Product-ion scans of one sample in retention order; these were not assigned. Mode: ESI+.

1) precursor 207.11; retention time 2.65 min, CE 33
189.09 100
173.86 50
188.10 42
190.13 31
171.07 27
175.01 21
129.90 18
132.92 13
150.84 13
150.01 10

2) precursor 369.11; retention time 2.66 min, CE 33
184.97 100
110.03 5

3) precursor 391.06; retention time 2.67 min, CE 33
207.08 100

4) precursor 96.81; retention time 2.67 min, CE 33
96.97 100
95.88 36

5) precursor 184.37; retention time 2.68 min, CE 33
110.05 100
167.01 41
108.99 12
165.90 5

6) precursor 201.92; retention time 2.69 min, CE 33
183.92 100
185.04 97
183.00 54
168.87 26
167.13 14
156.00 10
166.02 7
155.00 6
144.95 6
165.20 6

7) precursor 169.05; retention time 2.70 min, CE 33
151.04 100
150.11 33
141.05 19

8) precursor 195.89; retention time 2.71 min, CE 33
163.96 100
163.00 10
177.10 10
178.15 5

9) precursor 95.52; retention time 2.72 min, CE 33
94.86 100
95.90 99

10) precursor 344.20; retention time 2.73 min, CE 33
327.36 100

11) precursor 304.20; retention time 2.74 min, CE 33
286.85 100
199.08 13

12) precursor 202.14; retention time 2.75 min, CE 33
156.06 100
155.12 31
184.97 11
154.05 5
184.02 4

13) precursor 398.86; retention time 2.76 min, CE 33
200.05 100
153.93 15

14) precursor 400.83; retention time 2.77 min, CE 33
200.09 100
201.04 78
154.03 10
155.01 7
202.12 7
288.29 5

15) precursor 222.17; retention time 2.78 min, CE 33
204.17 100
205.09 27
203.03 23
178.05 14
165.25 11
83.88 10
207.04 9
176.99 9
193.14 9
175.02 8

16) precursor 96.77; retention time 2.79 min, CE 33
96.90 100
68.98 1

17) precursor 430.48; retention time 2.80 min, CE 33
216.07 100
267.25 21
217.16 9
158.93 7
298.26 4

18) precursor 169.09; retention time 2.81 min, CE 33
151.95 100
151.05 91
141.10 41
149.99 35
139.99 4

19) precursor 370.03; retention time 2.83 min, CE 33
335.14 100
353.12 4

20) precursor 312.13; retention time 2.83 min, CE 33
294.91 100
162.83 6

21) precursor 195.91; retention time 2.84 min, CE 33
164.00 100
163.22 15
177.04 11
181.69 5
177.99 4

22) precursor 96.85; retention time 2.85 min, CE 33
96.92 100
95.92 71

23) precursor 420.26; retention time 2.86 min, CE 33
295.24 100
259.05 60
294.59 33
270.98 25
277.04 23
253.04 20
217.02 18
205.17 16
240.91 15
144.94 12

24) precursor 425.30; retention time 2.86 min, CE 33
293.19 100
294.14 12
275.26 5
317.30 5

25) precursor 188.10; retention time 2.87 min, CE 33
170.96 100

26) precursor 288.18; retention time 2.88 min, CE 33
270.85 100
252.87 71
235.18 14
217.20 8
251.87 7
160.84 6
180.10 6

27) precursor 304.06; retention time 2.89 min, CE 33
286.84 100
199.03 19
285.63 6

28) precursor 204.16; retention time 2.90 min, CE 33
187.00 100
186.02 13
185.09 6

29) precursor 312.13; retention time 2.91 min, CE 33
295.16 100
294.46 21
163.02 9

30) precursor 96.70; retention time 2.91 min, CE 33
96.87 100
95.88 71

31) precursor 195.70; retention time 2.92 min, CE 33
163.85 100
163.13 26
177.01 16
178.05 6
181.86 5

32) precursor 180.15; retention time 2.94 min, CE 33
163.14 100
134.00 47
133.02 46
162.19 11
132.05 11
135.07 10
160.95 9
151.06 5

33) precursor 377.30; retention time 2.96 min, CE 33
243.19 100
359.22 16
244.12 11

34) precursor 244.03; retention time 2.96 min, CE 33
198.03 100
226.92 11

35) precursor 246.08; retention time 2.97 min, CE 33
199.89 100
228.93 10
201.01 6

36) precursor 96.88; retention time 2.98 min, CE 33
96.91 100
96.07 43

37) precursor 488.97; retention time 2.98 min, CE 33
244.10 100
246.03 85
245.17 24
198.03 21
200.06 17

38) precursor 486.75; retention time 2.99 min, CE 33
244.01 100
198.05 18

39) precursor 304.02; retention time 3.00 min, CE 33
287.06 100
286.30 37
198.94 24
285.16 12
267.15 9
272.14 6

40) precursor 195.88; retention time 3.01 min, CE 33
163.93 100
178.07 51
177.30 14
163.03 13
181.65 5

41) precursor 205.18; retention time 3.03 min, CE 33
187.02 100
186.01 60
170.08 24
168.89 10
149.03 8
188.05 7
173.98 6

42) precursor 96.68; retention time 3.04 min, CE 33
96.98 100
95.93 79

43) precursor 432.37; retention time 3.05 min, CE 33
234.13 100
252.13 94
270.14 79
415.39 70
216.17 19
414.24 16
269.43 13
198.22 8
396.19 7
235.18 5

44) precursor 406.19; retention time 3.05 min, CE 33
209.18 100
374.23 63
227.00 38
375.26 10
389.05 6
150.97 4

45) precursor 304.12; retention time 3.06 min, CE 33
286.88 100
199.08 18
286.12 10

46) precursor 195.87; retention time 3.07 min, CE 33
163.95 100
163.25 24
177.07 12
177.96 6
181.78 4

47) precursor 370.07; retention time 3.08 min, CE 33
335.08 100
352.94 42
176.96 16
352.21 7
159.17 4

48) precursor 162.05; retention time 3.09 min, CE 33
131.87 100
105.95 52
144.93 34
130.02 12
120.06 11
83.94 10
144.01 6

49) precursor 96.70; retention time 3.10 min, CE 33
96.87 100
68.93 1

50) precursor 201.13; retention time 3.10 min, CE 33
184.05 100

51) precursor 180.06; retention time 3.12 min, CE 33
163.03 100
132.96 52
134.05 49
162.26 19
132.08 16
161.10 12
134.94 9
150.99 8
147.93 6

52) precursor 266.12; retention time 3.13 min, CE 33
230.99 100

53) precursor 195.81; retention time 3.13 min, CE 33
163.86 100
163.03 16
177.07 11
178.06 5
149.10 5
181.65 4

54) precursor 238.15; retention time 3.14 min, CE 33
220.08 100
109.91 38
95.88 37
221.15 18
202.17 7
192.06 6

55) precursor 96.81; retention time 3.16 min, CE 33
96.99 100
95.85 78

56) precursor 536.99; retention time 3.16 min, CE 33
519.29 100
375.09 53
343.16 40
357.30 23

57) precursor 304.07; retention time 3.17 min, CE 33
287.06 100
286.45 46
199.06 26
285.29 5

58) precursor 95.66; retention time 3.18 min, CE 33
95.92 100
94.90 64

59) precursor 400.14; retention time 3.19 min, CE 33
294.92 100
250.87 53
258.93 43
162.94 20
382.88 11
277.10 10
144.97 9
241.12 8
217.14 6
238.16 4

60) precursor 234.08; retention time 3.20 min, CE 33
217.10 100

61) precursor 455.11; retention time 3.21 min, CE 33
239.07 100

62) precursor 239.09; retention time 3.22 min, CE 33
221.20 100
220.18 78
207.05 32
216.15 31
194.14 26
195.12 25
192.17 21
90.87 15
205.98 13
193.25 12

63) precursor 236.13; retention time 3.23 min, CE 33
218.05 100
219.12 27
217.29 7

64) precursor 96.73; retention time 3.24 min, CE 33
96.90 100
69.03 1

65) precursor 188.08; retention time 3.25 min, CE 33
170.01 100

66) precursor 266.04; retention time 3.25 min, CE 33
231.12 100

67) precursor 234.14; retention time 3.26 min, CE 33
217.10 100

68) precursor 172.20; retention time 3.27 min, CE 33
155.03 100
154.23 11
152.94 4

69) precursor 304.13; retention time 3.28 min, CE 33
286.97 100
199.23 17
286.36 16
285.73 7

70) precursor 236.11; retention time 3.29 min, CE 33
159.02 100
218.75 13

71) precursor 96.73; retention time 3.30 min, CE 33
96.80 100
68.94 1
78.96 1

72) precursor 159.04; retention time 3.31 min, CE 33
98.85 100
117.06 54
159.09 53
140.91 36
56.95 30
101.92 28
139.93 13
90.91 10
102.92 10
60.86 9

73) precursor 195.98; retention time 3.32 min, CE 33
163.80 100
177.09 8
178.06 5
181.75 5

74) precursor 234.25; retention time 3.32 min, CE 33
217.09 100

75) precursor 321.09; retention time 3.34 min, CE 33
181.94 100
302.77 27

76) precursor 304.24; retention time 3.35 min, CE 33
286.92 100
286.24 60
199.23 18
285.44 12

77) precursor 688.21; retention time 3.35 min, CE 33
526.18 100
494.34 97
656.22 32
525.52 15
493.67 7

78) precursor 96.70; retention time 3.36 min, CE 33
96.80 100
95.87 72

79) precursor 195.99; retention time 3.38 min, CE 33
164.05 100
163.18 16
177.09 10
177.99 5
181.76 4

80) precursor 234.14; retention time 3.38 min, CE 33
217.05 100

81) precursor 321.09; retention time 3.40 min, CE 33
182.01 100
302.97 16

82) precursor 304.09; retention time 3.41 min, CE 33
287.00 100
286.36 28
199.02 21
285.41 4

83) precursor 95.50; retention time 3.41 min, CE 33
67.02 100

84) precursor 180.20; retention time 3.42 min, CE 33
162.99 100
134.06 54
133.00 49
162.20 19
135.10 12
132.04 8
161.02 8
147.94 5

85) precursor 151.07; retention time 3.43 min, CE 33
123.04 100
123.99 35
151.09 27

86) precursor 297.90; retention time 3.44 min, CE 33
263.03 100
280.80 88
279.29 14
165.14 12
265.26 7
283.92 7
266.11 7
280.03 6

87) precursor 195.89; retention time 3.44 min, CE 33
163.97 100
163.21 18
177.08 12
181.58 5
178.06 5

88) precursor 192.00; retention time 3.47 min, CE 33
174.99 100

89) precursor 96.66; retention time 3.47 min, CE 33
96.97 100
95.83 87

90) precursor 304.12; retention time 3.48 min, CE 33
286.83 100
199.08 18
285.14 5

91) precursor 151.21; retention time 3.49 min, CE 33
122.92 100
151.01 41
123.95 14
122.14 13
132.88 8
131.88 5

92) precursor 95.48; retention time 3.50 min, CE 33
95.86 100
94.91 80

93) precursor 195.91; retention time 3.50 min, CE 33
163.85 100
162.93 11
177.07 7
178.08 4
181.90 4

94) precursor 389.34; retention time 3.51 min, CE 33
313.39 100
371.41 72
325.29 44
372.40 43
314.34 27
326.29 22
343.38 16
312.48 9
370.55 7
344.48 7

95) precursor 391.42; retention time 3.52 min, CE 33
372.36 100
314.31 71
326.24 40
313.31 30
373.35 22
344.30 14
315.36 13
327.34 9
149.06 7
325.31 7

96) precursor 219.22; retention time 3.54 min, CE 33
200.25 100
106.00 21
87.85 20
101.97 16
201.17 15
174.07 5
69.85 5

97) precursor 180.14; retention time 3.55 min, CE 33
163.08 100
134.02 48
133.10 44
162.19 15
132.06 10
135.06 9
160.99 7
151.03 5
147.95 5

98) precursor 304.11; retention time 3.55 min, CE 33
286.94 100
198.94 19
286.26 13
285.44 5

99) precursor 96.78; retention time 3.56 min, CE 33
96.89 100
68.91 1

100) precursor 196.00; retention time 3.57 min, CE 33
163.88 100
163.19 29
177.08 11
178.00 9
181.78 5
179.04 4

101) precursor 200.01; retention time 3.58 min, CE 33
182.11 100

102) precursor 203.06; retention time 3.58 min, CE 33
158.95 100
185.15 47
183.97 7
167.95 6
158.28 6
160.09 6

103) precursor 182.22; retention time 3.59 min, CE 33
133.90 100
133.04 54
134.93 52
135.96 10

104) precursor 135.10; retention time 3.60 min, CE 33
135.05 100
88.92 1

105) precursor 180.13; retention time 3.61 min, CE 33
133.99 100
133.09 81
134.98 19
132.01 7

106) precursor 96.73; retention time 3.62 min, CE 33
97.02 100
68.94 1

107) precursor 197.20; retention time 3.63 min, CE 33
180.02 100
164.12 28
163.18 19
179.00 18
165.08 8
178.02 8

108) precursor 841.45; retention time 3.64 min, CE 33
809.46 100
647.49 49
679.55 46
684.42 38
652.49 28
626.55 20
791.45 9
670.26 9
629.48 5
603.30 5

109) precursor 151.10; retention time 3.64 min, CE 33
123.01 100
151.01 33
122.13 20
123.93 14
132.94 6

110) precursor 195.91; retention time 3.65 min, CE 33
164.00 100
163.13 32
177.15 15
178.06 6
181.71 4

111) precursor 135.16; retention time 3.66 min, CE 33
135.12 100
89.02 14
115.90 2
117.00 1
107.01 1

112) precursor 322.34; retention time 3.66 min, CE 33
305.20 100

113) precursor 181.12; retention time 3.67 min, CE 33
133.95 100
133.05 76
135.00 21
163.06 12
132.02 6

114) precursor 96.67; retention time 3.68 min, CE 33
95.89 100
97.01 94

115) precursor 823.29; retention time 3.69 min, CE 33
661.23 100
643.45 47
629.49 15
805.22 8

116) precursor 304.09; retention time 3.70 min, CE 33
286.87 100
199.05 19
286.23 11
285.24 6

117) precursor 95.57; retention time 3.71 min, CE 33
95.88 100
94.92 68

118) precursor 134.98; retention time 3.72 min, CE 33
134.97 100
88.96 33
115.96 4
116.92 3
106.92 2

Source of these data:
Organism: Nicotiana tabacum
Material: leaf
Strain: White Burley
Method: LC-MS positive ion mode, Thermo LTQ
Study: M-CMV infected Nicotiana tabacum
Accession: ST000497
